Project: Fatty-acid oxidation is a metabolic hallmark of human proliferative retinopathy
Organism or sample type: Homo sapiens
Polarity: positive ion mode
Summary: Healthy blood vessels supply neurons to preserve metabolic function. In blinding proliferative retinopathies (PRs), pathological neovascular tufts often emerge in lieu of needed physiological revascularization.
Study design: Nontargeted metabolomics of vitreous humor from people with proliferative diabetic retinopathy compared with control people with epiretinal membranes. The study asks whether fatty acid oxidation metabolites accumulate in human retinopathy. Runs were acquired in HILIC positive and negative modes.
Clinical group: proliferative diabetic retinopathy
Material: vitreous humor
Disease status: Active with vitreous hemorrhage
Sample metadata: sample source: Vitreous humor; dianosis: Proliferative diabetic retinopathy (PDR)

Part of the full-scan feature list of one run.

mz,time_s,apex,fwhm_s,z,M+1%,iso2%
338.050,130,3.1e5,8,-,-,-
340.047,130,2.3e5,7,-,-,-
446.054,130,1.6e5,6,-,-,-
307.097,131,1.5e5,8,-,-,-
354.112,132,1.4e6,6,1,15,4
460.269,132,2.4e5,13,-,-,-
123.092,133,7.0e5,152,-,-,-
85.076,136,3.4e5,3,-,-,-
85.076,139,3.0e5,2,-,-,-
366.067,140,1.2e5,5,-,-,-
264.144,140,3.0e5,9,1,12,-
247.118,141,1.3e5,8,-,-,-
85.076,144,1.1e6,4,-,-,-
74.060,144,7.7e5,7,-,-,-
110.071,144,4.1e5,4,-,-,-
113.071,144,2.1e5,4,-,-,-
111.020,144,1.9e5,8,-,-,-
97.076,144,1.6e5,4,-,-,-
122.071,144,1.6e5,3,-,-,-
101.071,144,1.4e5,5,-,-,-
76.039,144,1.4e5,4,-,-,-
151.098,144,1.2e5,3,-,-,-
101.035,144,1.2e5,4,-,-,-
140.082,144,1.2e5,4,-,-,-
84.064,144,1.1e5,7,-,-,-
81.045,144,4.8e5,4,-,-,-
99.055,144,2.0e5,4,-,-,-
285.123,144,1.2e5,7,-,-,-
371.124,145,8.1e5,3,1,19,-
338.342,145,7.0e5,5,1,23,-
120.044,145,3.1e5,5,-,-,-
161.117,145,2.8e5,4,-,-,-
131.070,145,2.5e5,5,-,-,-
195.076,145,1.9e5,6,-,-,-
158.154,145,1.0e6,6,1,9,-
207.123,145,4.9e5,5,-,-,-
213.076,145,1.4e5,6,-,-,-
229.104,145,1.2e5,8,-,-,-
125.084,145,1.1e5,6,-,-,-
473.282,146,3.0e5,3,-,-,-
371.197,146,2.3e5,9,-,-,-
512.416,146,1.6e5,3,-,-,-
399.251,146,1.2e5,23,-,-,-
363.310,146,1.5e6,2,1,20,-
380.337,146,1.4e6,3,1,19,-
375.155,146,1.2e6,3,1,21,-
336.326,146,7.4e5,3,1,24,-
394.353,146,6.8e5,3,1,22,-
200.201,146,6.2e5,3,-,-,-
377.326,146,6.0e5,2,-,-,-
599.250,146,5.3e5,3,1,39,-
183.078,146,5.2e5,2,-,-,-
184.170,146,3.9e5,3,-,-,-
298.274,146,3.4e5,3,-,-,-
548.179,146,2.4e5,3,-,-,-
464.182,146,2.0e5,8,-,-,-
297.123,146,1.9e5,3,-,-,-
408.368,146,1.9e5,2,-,-,-
296.259,146,1.6e5,3,-,-,-
143.070,146,1.5e5,5,-,-,-
274.092,146,1.5e5,3,-,-,-
512.203,146,1.4e5,4,-,-,-
641.260,146,1.3e5,3,-,-,-
598.242,146,1.2e5,3,-,-,-
368.316,146,1.2e5,2,-,-,-
254.211,147,1.7e6,2,1,16,-
372.347,147,1.4e6,3,1,34,-
229.180,147,1.3e6,2,1,12,-
95.085,147,1.3e6,3,-,-,-
232.190,147,1.2e6,3,-,-,-
123.080,147,1.0e6,7,1,11,-
242.211,147,1.0e6,3,1,13,-
250.178,147,9.6e5,3,-,-,-
419.184,147,8.3e5,6,1,35,14
273.254,147,8.0e5,3,-,-,-
151.148,147,7.7e5,3,-,-,-
272.222,147,7.6e5,2,-,-,-
133.101,147,7.4e5,3,-,-,-
179.143,147,7.3e5,3,-,-,-
354.337,147,7.1e5,3,1,25,-
119.086,147,6.6e5,4,-,-,-
115.075,147,6.5e5,5,-,-,-
197.154,147,6.5e5,3,-,-,-
300.290,147,6.0e5,2,-,-,-
185.031,147,6.0e5,10,-,-,-
81.070,147,6.0e5,3,-,-,-
137.096,147,5.9e5,4,-,-,-
129.091,147,5.9e5,3,-,-,-
447.310,147,5.6e5,3,1,33,-
97.065,147,5.5e5,4,-,-,-
121.101,147,5.5e5,4,-,-,-
161.132,147,5.4e5,3,-,-,-
240.196,147,5.4e5,2,-,-,-
317.113,147,5.3e5,3,-,-,-
111.080,147,5.3e5,3,-,-,-
147.117,147,5.3e5,4,-,-,-
97.101,147,5.1e5,3,-,-,-
263.081,147,5.1e5,2,-,-,-
172.169,147,5.0e5,3,-,-,-
329.149,147,5.0e5,3,-,-,-
149.132,147,4.6e5,3,-,-,-
229.193,147,4.6e5,3,-,-,-
268.227,147,4.5e5,3,-,-,-
357.279,147,4.5e5,3,1,29,-
123.117,147,4.4e5,4,-,-,-
135.117,147,4.4e5,3,-,-,-
258.206,147,4.2e5,3,-,-,-
266.152,147,4.2e5,3,-,-,-
331.129,147,4.1e5,5,1,23,-
239.200,147,4.1e5,3,-,-,-
352.321,147,4.0e5,3,-,-,-
165.164,147,3.9e5,3,-,-,-
141.091,147,3.9e5,4,-,-,-
243.123,147,3.8e5,14,-,-,-
83.085,147,3.7e5,3,-,-,-
418.176,147,3.5e5,4,-,-,-
151.112,147,3.3e5,5,-,-,-
328.321,147,3.3e5,2,-,-,-
475.297,147,3.3e5,2,-,-,-
347.124,147,3.3e5,4,-,-,-
458.348,147,3.2e5,2,-,-,-
280.263,147,3.1e5,3,-,-,-
221.190,147,3.1e5,3,-,-,-
496.208,147,2.9e5,4,1,26,-
391.150,147,2.7e5,4,-,-,-
365.134,147,2.7e5,4,-,-,-
450.202,147,2.7e5,3,-,-,-
432.192,147,2.7e5,3,-,-,-
107.085,147,2.6e5,6,-,-,-
283.144,147,2.6e5,3,-,-,-
494.192,147,2.5e5,3,-,-,-
233.190,147,2.3e5,2,-,-,-
482.229,147,2.3e5,6,-,-,-
377.134,147,2.3e5,7,-,-,-
228.588,147,2.2e5,2,-,-,-
373.139,147,2.2e5,3,-,-,-
464.218,147,2.2e5,3,-,-,-
183.174,147,2.2e5,3,-,-,-
415.316,147,2.2e5,2,-,-,-
105.070,147,2.2e5,3,-,-,-
225.112,147,2.1e5,13,-,-,-
266.211,147,2.1e5,3,-,-,-
389.171,147,2.1e5,3,-,-,-
178.086,147,2.1e5,3,-,-,-
350.305,147,2.1e5,3,-,-,-
480.213,147,2.0e5,4,-,-,-
113.096,147,2.0e5,3,-,-,-
195.138,147,2.0e5,4,-,-,-
111.117,147,2.0e5,4,-,-,-
397.310,147,2.0e5,2,-,-,-
510.223,147,1.9e5,3,-,-,-
127.112,147,1.9e5,3,-,-,-
137.132,147,1.9e5,4,-,-,-
526.219,147,1.9e5,3,-,-,-
482.192,147,1.8e5,5,-,-,-
224.092,147,1.8e5,7,-,-,-
210.185,147,1.7e5,3,-,-,-
171.102,147,1.6e5,31,-,-,-
313.118,147,1.6e5,4,-,-,-
468.213,147,1.6e5,5,-,-,-
297.160,147,1.6e5,3,-,-,-
255.113,147,1.5e5,4,-,-,-
480.177,147,1.5e5,4,-,-,-
345.144,147,1.4e5,5,-,-,-
335.124,147,1.4e5,4,-,-,-
203.179,147,1.4e5,3,-,-,-
167.143,147,1.4e5,3,-,-,-
253.143,147,1.4e5,4,-,-,-
225.185,147,1.4e5,2,-,-,-
215.164,147,1.3e5,3,-,-,-
156.138,147,1.3e5,8,-,-,-
237.185,147,1.3e5,3,-,-,-
582.247,147,1.3e5,3,-,-,-
479.200,147,1.3e5,3,-,-,-
581.239,147,1.3e5,3,-,-,-
261.133,147,1.3e5,11,-,-,-
283.108,147,1.3e5,12,-,-,-
343.165,147,1.2e5,3,-,-,-
347.160,147,1.2e5,3,-,-,-
207.102,147,1.2e5,15,-,-,-
91.054,147,1.2e5,4,-,-,-
207.138,147,1.2e5,7,-,-,-
93.070,147,1.1e5,5,-,-,-
377.170,147,1.1e5,3,-,-,-
208.170,147,9.9e5,3,1,16,-
180.175,147,6.6e5,3,-,-,-
299.139,147,6.5e5,5,1,20,-
144.138,147,4.8e5,3,-,-,-
227.164,147,4.0e5,3,-,-,-
245.175,147,3.5e5,3,-,-,-
163.148,147,3.2e5,3,-,-,-
437.374,147,3.2e5,3,-,-,-
266.173,147,3.0e5,2,-,-,-
330.157,147,2.7e5,5,-,-,-
181.159,147,2.4e5,3,-,-,-
173.132,147,2.1e5,3,-,-,-
191.143,147,1.9e5,4,-,-,-
453.369,147,1.7e5,3,-,-,-
166.086,147,1.7e5,4,-,-,-
429.129,147,1.5e5,3,-,-,-
